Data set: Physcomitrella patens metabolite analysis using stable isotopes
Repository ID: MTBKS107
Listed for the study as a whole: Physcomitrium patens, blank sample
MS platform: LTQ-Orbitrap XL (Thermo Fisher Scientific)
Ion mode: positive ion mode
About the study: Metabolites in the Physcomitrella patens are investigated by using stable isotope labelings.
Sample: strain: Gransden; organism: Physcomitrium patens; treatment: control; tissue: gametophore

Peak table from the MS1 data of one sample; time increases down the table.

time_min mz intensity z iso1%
6.89 217.118 3.9e5 - -
6.89 273.154 3.7e5 - -
6.89 180.136 3.7e5 - -
6.89 576.123 3.6e5 - -
6.89 138.084 3.4e5 - -
6.89 233.113 3.2e5 - -
6.89 258.108 3.1e5 - -
6.89 681.209 2.7e5 - -
6.89 634.219 2.6e5 - -
6.89 342.122 2.6e5 - -
6.89 263.124 2.6e5 - -
6.89 217.129 2.6e5 - -
6.89 458.096 2.5e5 - -
6.89 295.102 2.4e5 - -
6.89 248.113 2.4e5 - -
6.89 187.108 2.4e5 - -
6.89 557.183 2.4e5 - -
6.89 176.103 2.2e5 - -
6.89 232.129 2.2e5 - -
6.89 299.134 2.2e5 - -
6.89 162.076 2.2e5 - -
6.89 522.175 2.1e5 - -
6.89 337.106 2.1e5 - -
6.89 182.147 2.0e5 - -
6.89 133.050 2.0e5 - -
6.89 230.113 1.9e5 - -
6.89 112.051 1.9e5 - -
6.89 245.150 1.8e5 - -
6.89 332.145 1.8e5 - -
6.89 148.097 1.8e5 - -
6.89 320.145 1.7e5 - -
6.89 182.081 1.7e5 - -
6.89 367.171 1.7e5 - -
6.89 228.098 1.7e5 - -
6.89 369.133 1.7e5 - -
6.89 651.198 1.6e5 - -
6.89 245.113 1.6e5 - -
6.89 119.070 1.5e5 - -
6.89 619.219 1.4e5 - -
6.89 151.060 1.3e5 - -
